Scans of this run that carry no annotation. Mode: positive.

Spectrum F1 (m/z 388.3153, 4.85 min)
# high [>40%]
330.2050 370.2206 371.2581
# mid [10-40%]
221.0699 233.1483 302.8663 307.1541 325.2511 343.1184
# low [<10%]
199.1489 208.1724 282.9988 286.1168 344.2041

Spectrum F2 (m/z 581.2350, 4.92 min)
# high [>40%]
221.0338
# mid [10-40%]
441.0156 525.2617 562.4936 563.2924
# low [<10%]
496.3057 518.3080 521.2117 522.8744 536.5152 537.1820 550.3408 564.2127 570.0557

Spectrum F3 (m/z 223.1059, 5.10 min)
# high [>40%]
204.9970
# mid [10-40%]
177.0506 195.0181 206.1817 207.0987
# low [<10%]
123.0471 127.0276 131.1723 135.0996 163.0824 165.0920 177.8340 178.9820 180.1301

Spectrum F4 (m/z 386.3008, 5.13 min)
# high [>40%]
350.2293
# mid [10-40%]
97.0647 155.0241 216.2151 221.1130 257.8460 310.7792 348.2130 366.8523

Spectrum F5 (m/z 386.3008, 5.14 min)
# high [>40%]
323.2275 341.1906 350.3913 368.2588 369.2983
# mid [10-40%]
310.3756 328.3781
# low [<10%]
230.9931 274.2525 305.1309 330.2252 342.3590 343.3463 358.3972

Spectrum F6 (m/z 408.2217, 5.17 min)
# high [>40%]
390.2284
# mid [10-40%]
363.0703 391.1825
# low [<10%]
99.1014 210.0931 265.0989 278.2101 345.1772 350.0367 364.0852 372.2511 373.1704 376.2914 389.2118

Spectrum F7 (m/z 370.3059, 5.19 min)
# high [>40%]
325.2042 352.1649 353.1852
# mid [10-40%]
223.9512 241.0674 242.0811 284.8750 293.2092 307.1834 312.2172 312.9095 328.1357 338.2404
# low [<10%]
240.0320

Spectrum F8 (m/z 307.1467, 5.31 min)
# high [>40%]
289.1617 290.1254
# low [<10%]
149.0904 206.1780 221.1042 223.0149 224.1237 235.1750 236.0678 247.2557 249.2370 262.3268 271.2058 275.1308

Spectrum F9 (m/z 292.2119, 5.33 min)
# high [>40%]
247.0961 275.1316
# mid [10-40%]
257.1279 274.1664
# low [<10%]
113.0923 165.1686 170.0647 180.1220 184.1634 191.1724 194.1513 215.2289 229.1589 239.1527

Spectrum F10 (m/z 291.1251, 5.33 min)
# high [>40%]
291.1261
# mid [10-40%]
128.9533 159.0275 233.0837 273.1146 273.1986
# low [<10%]
144.9274 165.0300 165.0907 220.0755 249.0774 273.1743 274.1885 276.1027

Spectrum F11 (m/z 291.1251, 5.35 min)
# high [>40%]
273.1756 274.2649
# mid [10-40%]
159.0260 233.0982
# low [<10%]
179.1677 199.0071 207.0759 235.2192 245.1976 246.2567 255.1035 256.1618 263.1758 269.1975

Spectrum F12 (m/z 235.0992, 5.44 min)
# high [>40%]
152.0462 206.0862 217.0810
# mid [10-40%]
140.0625 170.1550 189.1220 199.1380 204.1111 218.0824
# low [<10%]
151.1033 175.0709 179.1069 193.2041 208.1432

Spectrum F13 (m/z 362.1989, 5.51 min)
# high [>40%]
279.0997 345.1545
# mid [10-40%]
206.1216
# low [<10%]
140.0740 157.1322 159.0916 170.0674 223.2299 232.0483 249.2503 299.2058 317.1996 328.2626 344.3792

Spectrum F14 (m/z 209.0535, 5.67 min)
# high [>40%]
180.9739
# mid [10-40%]
126.9653
# low [<10%]
140.9725 142.9628 165.0462 165.9949 166.9702 180.0449 191.0113 192.0806

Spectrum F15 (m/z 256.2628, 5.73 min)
# high [>40%]
225.1032 238.1124 239.1283
# mid [10-40%]
185.0335 207.0020 210.1268 221.2487 224.2850 228.1157
# low [<10%]
119.0005 174.1321 177.9601 183.9425 214.1552

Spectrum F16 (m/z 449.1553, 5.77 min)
# high [>40%]
221.1103 319.1468 393.0898
# mid [10-40%]
136.8280 178.1327 185.0356 223.0982 240.8271 268.8077 319.9970

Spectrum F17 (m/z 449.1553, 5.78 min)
# high [>40%]
393.0854 431.1800
# mid [10-40%]
224.0857 391.2118 413.1923 416.9050 430.2905 432.2953
# low [<10%]
241.0429 249.2245 264.9579 294.9170 404.1899 414.1336

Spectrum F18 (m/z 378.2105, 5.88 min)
# high [>40%]
295.1391 361.1706
# mid [10-40%]
208.0572 249.0765 251.0882 360.2039
# low [<10%]
154.1179 170.0818 171.1315 173.1615 237.2467 293.1626 294.1475 361.8964

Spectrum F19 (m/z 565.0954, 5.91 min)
# high [>40%]
340.0241 342.0199
# mid [10-40%]
505.0758
# low [<10%]
206.0729 317.9760 341.0270 394.0070 469.0993

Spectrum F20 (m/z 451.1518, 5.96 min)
# high [>40%]
433.2641
# mid [10-40%]
393.0553 406.3371 419.2550
# low [<10%]
220.9052 224.0529 235.0162 239.1613 266.0561 394.1317 395.1191 415.2672 434.3031 442.4675

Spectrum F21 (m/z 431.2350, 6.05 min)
# high [>40%]
318.8524 320.8714
# mid [10-40%]
221.0981 413.2055
# low [<10%]
208.8958 210.8583 222.0954 319.9508 321.9170 342.9926 373.2835 395.4032 414.1143

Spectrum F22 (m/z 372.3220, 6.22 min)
# high [>40%]
260.2417 327.2429 354.2071 355.2067 356.1188
# mid [10-40%]
221.0800 242.2481 259.1594 295.1692 296.1333 309.2166 314.2436 334.2437 337.0830

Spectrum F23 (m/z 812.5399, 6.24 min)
# high [>40%]
207.9538 605.5844 627.6458 714.6256 725.5685
# mid [10-40%]
645.5918
# low [<10%]
321.3685 454.3115 528.1820 606.5073 754.3208 782.0627 794.2576 795.5902

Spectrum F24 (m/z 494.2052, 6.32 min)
# high [>40%]
337.0218 393.0851
# mid [10-40%]
119.1216 121.0069 140.0447 221.7842 224.9911 232.7713 238.1000 258.0846 357.8278
# low [<10%]
179.9626

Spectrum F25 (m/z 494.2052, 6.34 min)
# high [>40%]
238.0865 449.1324 476.1982
# mid [10-40%]
434.1873 450.3848 462.2531 477.2866
# low [<10%]
338.3705 408.7327 436.0172 447.9792 459.2127 482.7692 485.5111

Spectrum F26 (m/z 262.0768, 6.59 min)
# high [>40%]
177.9928
# mid [10-40%]
177.0977 245.1865
# low [<10%]
107.0795 136.1608 163.1531 176.0468 193.9887 205.1857 216.1388 221.0824 231.0633 243.1908 244.2490

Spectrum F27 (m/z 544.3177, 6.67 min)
# high [>40%]
527.3932
# low [<10%]
221.0224 233.1953 349.3654 374.2246 427.3811 428.3262 452.8863 454.4571 484.0421 486.2245 512.3804 526.3821 528.2960

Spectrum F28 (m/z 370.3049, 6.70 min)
# high [>40%]
334.2348
# mid [10-40%]
328.0808
# low [<10%]
93.9587 163.9199 173.0798 182.9510 195.0358 281.1410 303.7193 337.3718 352.3362

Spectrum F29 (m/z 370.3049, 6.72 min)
# high [>40%]
334.2734
# mid [10-40%]
307.0116 312.2832 325.2585 328.0536 352.2339 353.1966
# low [<10%]
195.0301 242.1534 276.2919 294.2596 310.2342 320.3166 354.0283

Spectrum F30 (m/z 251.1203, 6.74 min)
# high [>40%]
175.0471 219.0147 233.2024
# mid [10-40%]
234.1644
# low [<10%]
123.0478 163.0917 177.1264 195.1487 207.1779 208.0584 209.1570 215.1678 222.0221 232.2169

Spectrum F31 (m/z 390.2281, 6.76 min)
# high [>40%]
307.0916 373.2000
# mid [10-40%]
372.2053
# low [<10%]
168.1480 170.0017 185.1051 187.1227 206.0100 251.1844 260.2181 327.1898 332.1732 345.2651 358.1367

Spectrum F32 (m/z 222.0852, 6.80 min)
# high [>40%]
222.0851
# low [<10%]
154.0236 165.0277 193.0580

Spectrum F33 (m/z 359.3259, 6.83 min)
# high [>40%]
185.1122 210.1182 341.1372 342.2058
# mid [10-40%]
206.0287 211.1596 294.2776 296.3575 311.2450 312.3134
# low [<10%]
168.1545 276.1855 293.2188 305.2064

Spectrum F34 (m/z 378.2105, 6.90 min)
# high [>40%]
295.0657 361.1564 378.2075
# low [<10%]
154.1576 171.0813 173.0905 208.0981 237.2894 249.2087 294.1154 296.1516 346.2294 360.1483 362.0867

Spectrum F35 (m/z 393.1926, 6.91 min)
# high [>40%]
239.9814 375.1476
# mid [10-40%]
376.1709
# low [<10%]
171.1171 177.0539 216.0104 222.0941 294.2063 309.1492 310.2097 329.9958 348.2542 357.1693 358.1787

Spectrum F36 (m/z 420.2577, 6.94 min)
# high [>40%]
215.0390 375.1480 402.2356
# mid [10-40%]
343.2661 403.2853
# low [<10%]
127.1369 249.0391 275.2585 276.1934 337.1427 357.3148 375.8299 388.3228 411.8242

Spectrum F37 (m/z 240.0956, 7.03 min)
# high [>40%]
222.0402
# mid [10-40%]
209.0926 221.0591
# low [<10%]
154.0807 181.1092 195.0245 208.0898 222.9875

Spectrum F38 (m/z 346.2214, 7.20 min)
# high [>40%]
112.9937 301.1117
# mid [10-40%]
328.2058
# low [<10%]
124.9735 200.1870 229.1634 254.1878 255.1499 273.1905 283.2150 290.2615 292.2868 304.3338 329.2607

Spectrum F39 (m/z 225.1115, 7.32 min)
# high [>40%]
81.0902 153.0613 207.9903
# mid [10-40%]
109.1443 125.1314 189.2094 207.1733
# low [<10%]
111.0914 123.1634 133.1391 135.0715 151.0244 165.0760 197.1306

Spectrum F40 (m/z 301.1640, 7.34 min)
# high [>40%]
256.2311 283.1788
# mid [10-40%]
145.0002 241.0584 260.0349 265.0937 284.0768
# low [<10%]
123.0987 168.0966 187.0991 189.0141 205.0312 230.9980 259.0329

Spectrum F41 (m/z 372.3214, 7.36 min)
# high [>40%]
327.0412
# mid [10-40%]
260.1486 309.1610 334.2603 354.3097 356.0586
# low [<10%]
129.0112 147.0425 242.1406 259.1553 269.2324 291.1894 336.2882 355.1816

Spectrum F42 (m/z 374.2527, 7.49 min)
# high [>40%]
221.1104
# mid [10-40%]
128.9528 233.0833 357.1476
# low [<10%]
118.9499 134.1351 168.1371 204.0569 206.0715 250.9075 250.9303 275.3001 368.3871 369.8458

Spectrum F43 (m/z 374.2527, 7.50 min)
# high [>40%]
311.0526 329.1034
# mid [10-40%]
211.1710 356.1495 357.3255
# low [<10%]
193.0955 194.0216 202.1331 221.0208 258.1231 295.2662 314.1754 330.1213 342.1716

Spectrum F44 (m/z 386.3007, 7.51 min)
# high [>40%]
95.0858 97.0647 109.0645 109.1008 128.9530 183.1711 329.0532 368.3381 369.1698 370.1914

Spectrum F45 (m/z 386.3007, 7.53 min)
# high [>40%]
276.1797 323.1675 341.1405 368.2902
# mid [10-40%]
249.2436 294.2802 305.2235 313.2133 328.3010 339.3754 369.2126
# low [<10%]
241.2466 283.1732 350.2362

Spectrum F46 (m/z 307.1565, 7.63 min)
# high [>40%]
277.0480
# mid [10-40%]
289.1085 290.1606
# low [<10%]
233.0589 260.0705 263.1414 277.8977

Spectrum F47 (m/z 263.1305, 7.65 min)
# high [>40%]
206.0005 245.2120 246.1236
# mid [10-40%]
180.0241 203.1591
# low [<10%]
161.1187 170.1156 179.0266 180.9565 193.0058 207.0909 217.1127 221.1662 227.1225

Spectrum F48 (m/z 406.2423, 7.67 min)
# high [>40%]
343.2719 361.2119
# mid [10-40%]
276.1154 323.2118 388.2378 389.2617
# low [<10%]
187.1345 208.1534 265.0708 271.2344 320.8467 322.2161 359.2354 387.3942

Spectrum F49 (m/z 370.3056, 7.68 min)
# high [>40%]
334.2349
# mid [10-40%]
328.0806
# low [<10%]
104.9901 120.9011 128.9530 129.9133 129.9214 194.1164 220.1292 264.9311 273.9958 358.2382 370.3083

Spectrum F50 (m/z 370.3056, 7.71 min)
# high [>40%]
334.2228
# mid [10-40%]
307.1241 312.2460 325.3176 352.2060 353.3366
# low [<10%]
224.1993 264.1872 289.3312 294.3005 311.3152 328.2379 335.1399 338.2850

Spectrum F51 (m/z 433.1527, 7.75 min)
# high [>40%]
320.8730 322.8188 377.0326 433.1469
# mid [10-40%]
244.9736 279.1578 335.1380 415.1355
# low [<10%]
208.8299 210.8989 215.0370 223.0291 318.8170 416.3183

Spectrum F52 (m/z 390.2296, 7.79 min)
# high [>40%]
307.1143 373.1718
# low [<10%]
139.9606 168.0835 169.9962 185.0737 187.1239 206.0190 251.1458 307.7898 327.1883 345.0585 372.4025 373.8080

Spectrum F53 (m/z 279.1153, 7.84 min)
# high [>40%]
261.1125 262.2005
# mid [10-40%]
165.1543 196.0161 205.1172 208.0370 223.1441 243.1549 244.3004
# low [<10%]
149.0751 163.0738 195.2069 209.1282 233.2090

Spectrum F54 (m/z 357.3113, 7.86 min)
# high [>40%]
312.2098
# mid [10-40%]
172.0538 212.1468 245.0544 276.2135 294.2584 339.1626
# low [<10%]
115.0742 182.1379 196.0536 214.1114 227.1482 239.1270 340.1817

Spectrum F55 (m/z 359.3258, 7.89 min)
# high [>40%]
296.1780 314.1700
# mid [10-40%]
210.0626 278.2380 341.2526 342.1641
# low [<10%]
185.1703 211.1530 277.2579 293.2704 294.2697 311.1698 312.2452 314.7918

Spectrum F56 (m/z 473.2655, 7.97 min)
# high [>40%]
361.1526 473.2683
# mid [10-40%]
221.1103 222.1144 233.0819 360.1487 362.1489
# low [<10%]
128.9535 235.0800 257.8875 261.3204 404.7778 417.2138 455.2502

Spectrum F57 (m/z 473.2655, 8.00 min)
# high [>40%]
455.2133
# mid [10-40%]
415.2374 428.3693 454.2919 456.2047
# low [<10%]
223.1252 344.2675 361.3466 371.1679 388.2594 409.3683 410.3795 413.2576 438.3788

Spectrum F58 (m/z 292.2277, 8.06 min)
# high [>40%]
275.1717
# mid [10-40%]
257.1628 274.1937
# low [<10%]
159.1108 163.0844 170.0792 177.1028 180.1003 184.0706 194.1344 215.2210 222.1204 239.2512 247.2444

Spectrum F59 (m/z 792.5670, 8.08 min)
# high [>40%]
607.5455 651.5374 775.6139
# mid [10-40%]
581.5377 606.7969 694.5289 774.4636
# low [<10%]
409.3878 465.3214 485.3581 509.4279 546.3326 692.1581 734.4498

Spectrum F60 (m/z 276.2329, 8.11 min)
# high [>40%]
259.2526
# mid [10-40%]
161.1366 241.2151 258.2489
# low [<10%]
135.0717 149.1281 159.0850 166.0451 174.0687 175.0448 180.0791 196.2166 206.0656 220.1287

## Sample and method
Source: Mus musculus
Mass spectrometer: LTQ Orbitrap Velos
Run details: extract: MPLEx chloroform/methanol, lipid phase; time: 2 days; material: brain cortex; treatment: mock (PBS); method: LC-MS/MS lipidomics, positive mode, C18 150 mm; strain: C57BL/6J
Project: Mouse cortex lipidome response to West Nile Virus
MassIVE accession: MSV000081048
